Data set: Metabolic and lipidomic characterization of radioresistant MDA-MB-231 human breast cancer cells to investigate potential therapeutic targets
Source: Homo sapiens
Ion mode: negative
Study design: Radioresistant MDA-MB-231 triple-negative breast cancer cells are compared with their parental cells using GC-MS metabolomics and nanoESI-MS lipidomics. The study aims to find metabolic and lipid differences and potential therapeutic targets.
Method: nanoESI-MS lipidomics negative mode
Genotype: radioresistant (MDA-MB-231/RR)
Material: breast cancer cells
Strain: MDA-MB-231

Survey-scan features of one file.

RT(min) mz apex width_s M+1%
0.79 559.1 8.1e3 8 -
0.80 582.9 8.5e3 17 -
0.80 786.3 1.4e4 9 -
0.80 585.7 8.8e3 3 -
0.81 536.6 1.1e4 3 -
0.81 566.1 8.9e3 9 56
0.81 785.4 8.7e3 1 -
0.81 565.0 1.5e4 7 -
0.81 584.8 1.7e4 3 -
0.81 561.8 7.4e3 4 -
0.81 786.7 1.1e4 4 -
0.82 788.5 1.4e4 2 -
0.82 807.6 7.3e3 7 -
0.82 560.9 7.3e3 1 -
0.82 585.1 1.9e4 5 -
0.82 594.2 9.1e3 4 -
0.82 558.8 7.9e3 5 -
0.83 584.1 1.2e4 2 -
0.83 535.3 9.2e3 2 -
0.83 760.6 7.8e3 2 -
0.84 564.8 1.1e4 1 -
0.84 562.3 8.5e3 2 -
0.84 565.3 1.3e4 1 -
0.84 561.1 8.2e3 7 -
0.84 586.9 1.1e4 12 -
0.85 788.4 1.4e4 13 -
0.85 785.2 7.3e3 5 -
0.85 785.9 1.4e4 9 -
0.85 747.6 9.1e3 4 -
0.85 594.2 9.1e3 4 52
0.86 564.2 1.4e4 12 -
0.86 535.1 1.1e4 20 -
0.86 584.8 1.7e4 4 -
0.86 536.9 1.4e4 3 28
0.86 562.3 1.0e4 7 -
0.87 787.8 9.1e3 2 -
0.87 611.0 7.8e3 9 -
0.87 586.0 1.1e4 15 -
0.87 818.4 7.6e3 6 -
0.87 760.7 7.6e3 4 -
0.87 584.3 1.3e4 12 -
0.88 565.1 1.4e4 4 -
0.88 807.4 7.8e3 4 -
0.88 562.1 7.6e3 2 -
0.88 610.1 7.3e3 6 -
0.88 587.4 7.9e3 1 -
0.88 747.6 7.5e3 4 -
0.88 718.6 7.4e3 3 -
0.89 565.3 1.1e4 1 -
0.89 564.5 1.1e4 3 -
0.89 785.2 8.3e3 6 -
0.90 563.0 2.1e4 14 -
0.90 584.8 1.6e4 8 -
0.90 585.6 1.2e4 5 -
0.90 789.6 7.7e3 8 64
0.90 564.4 1.3e4 6 -
0.90 885.5 1.0e4 3 -
0.91 594.2 9.7e3 7 -
0.91 586.0 8.7e3 2 -
0.91 787.4 7.9e3 5 -
0.91 566.2 7.7e3 4 -
0.91 759.7 7.4e3 12 -
0.91 786.3 1.3e4 3 -
0.91 886.5 7.8e3 8 -
0.92 586.4 1.1e4 24 -
0.92 586.2 8.8e3 6 -
0.92 788.6 1.3e4 4 -
0.92 807.7 9.2e3 12 -
0.92 537.0 1.5e4 6 -
0.92 563.3 1.7e4 1 -
0.92 787.4 1.1e4 15 -
0.92 584.0 8.4e3 4 -
0.93 564.9 1.4e4 1 -
0.93 887.6 7.9e3 4 -
0.93 558.9 8.6e3 8 -
0.93 885.6 1.1e4 4 -
0.94 561.1 8.6e3 9 -
0.94 785.5 8.5e3 2 -
0.94 563.9 1.2e4 8 -
0.94 594.0 8.7e3 3 52
0.94 808.1 8.5e3 8 -
0.94 535.1 1.0e4 7 -
0.94 610.3 8.5e3 25 -
0.94 787.2 9.8e3 7 -
0.95 537.1 1.5e4 9 -
0.95 807.5 7.9e3 7 -
0.95 566.3 9.0e3 3 -
0.95 562.7 1.8e4 1 -
0.95 585.2 1.4e4 1 -
0.95 565.1 1.5e4 3 -
0.95 760.3 9.0e3 13 -
0.95 536.5 7.5e3 1 -
0.95 564.2 1.3e4 3 -
0.95 561.3 8.2e3 1 -
0.96 587.1 9.0e3 3 -
0.96 584.6 1.6e4 4 -
0.97 565.9 7.7e3 2 -
0.97 788.0 1.1e4 2 -
0.97 818.4 7.3e3 6 68
0.97 786.4 1.4e4 4 -
0.97 562.0 8.7e3 8 -
0.97 564.9 1.6e4 9 -
0.97 587.0 1.0e4 1 -
0.97 608.5 8.2e3 16 -
0.98 610.6 7.7e3 23 -
0.98 759.9 8.1e3 4 -
0.98 584.9 1.8e4 10 -
0.98 586.7 1.0e4 9 -
0.98 785.5 1.1e4 2 -
0.98 564.7 9.0e3 1 -
0.98 561.2 8.0e3 4 -
0.99 788.6 1.3e4 3 58
0.99 787.4 9.7e3 14 -
0.99 760.6 9.7e3 4 -
0.99 747.7 8.3e3 1 69
0.99 787.4 7.6e3 1 -
1.00 747.6 8.7e3 7 -
1.00 785.6 8.6e3 1 -
1.00 807.5 8.2e3 13 -
1.00 535.4 7.5e3 1 -
1.00 609.5 7.4e3 8 -
1.00 585.3 1.3e4 1 -
1.00 785.2 7.4e3 3 -
1.01 718.5 7.4e3 6 34
1.01 785.9 1.5e4 15 -
1.01 563.2 1.7e4 3 -
1.01 562.6 1.4e4 2 -
1.02 563.9 1.3e4 1 -
1.02 585.9 9.9e3 11 -
1.02 534.6 8.3e3 3 -
1.02 885.6 1.2e4 7 -
1.02 594.2 1.0e4 4 55
1.02 747.6 8.6e3 5 65
1.02 565.2 1.3e4 3 59
1.02 788.5 1.3e4 2 56
1.03 584.4 1.3e4 2 -
1.03 558.9 8.7e3 11 -
1.03 535.3 9.5e3 1 -
1.04 562.2 1.0e4 6 -
1.04 785.3 7.8e3 2 -
1.04 564.1 1.4e4 10 -
1.04 536.8 1.5e4 1 35
1.04 788.0 1.2e4 8 -
1.04 585.7 1.1e4 8 -
1.04 586.1 1.0e4 16 -
1.04 560.8 9.0e3 9 -
1.05 565.1 1.5e4 1 41
1.05 564.2 1.3e4 6 -
1.05 611.2 7.5e3 8 -
1.06 608.9 8.5e3 6 -
1.06 565.9 8.2e3 4 -
1.06 582.6 7.5e3 12 -
1.06 786.0 1.3e4 3 -
1.06 594.2 8.9e3 4 58
1.06 788.9 8.3e3 2 50
1.07 564.6 9.4e3 2 -
1.07 788.4 1.3e4 4 47
1.07 578.1 8.0e3 12 -
1.07 537.1 1.5e4 12 37
1.07 760.2 9.6e3 7 60
1.07 785.3 7.5e3 2 -
1.08 885.6 1.1e4 9 -
1.08 747.6 8.5e3 7 -
1.08 560.9 8.4e3 3 -
1.08 885.7 9.1e3 1 -
1.08 608.5 9.2e3 20 -
1.09 586.9 1.1e4 16 -
1.10 563.0 2.0e4 6 -
1.10 584.0 9.7e3 6 -
1.10 535.4 8.9e3 1 -
1.10 594.2 9.5e3 3 -
1.10 610.2 8.5e3 13 -
1.10 558.9 8.5e3 8 -
1.11 584.9 1.9e4 9 -
1.11 558.6 8.6e3 5 -
1.11 786.1 1.4e4 12 -
1.12 535.1 1.2e4 20 -
1.12 586.2 9.4e3 3 -
1.12 583.0 7.9e3 2 -
1.12 566.1 8.8e3 4 -
1.12 561.9 8.4e3 11 -
1.12 562.9 2.2e4 7 -
1.12 563.3 2.0e4 2 -
1.12 760.1 8.8e3 6 -
1.12 582.9 8.3e3 23 -
1.13 537.3 1.2e4 1 50
1.13 564.0 1.3e4 7 -
1.14 587.2 9.5e3 3 -
1.14 563.2 2.0e4 1 -
1.14 562.0 1.1e4 11 -
1.14 561.5 8.8e3 11 -
1.14 565.1 1.6e4 7 -
1.14 536.6 1.2e4 2 -
1.15 786.1 1.4e4 14 -
1.15 807.6 8.4e3 13 -
1.15 584.5 1.4e4 4 -
1.15 788.4 1.3e4 7 -
1.15 563.7 9.3e3 1 -
1.16 564.6 1.1e4 1 -
1.16 807.8 7.8e3 19 76
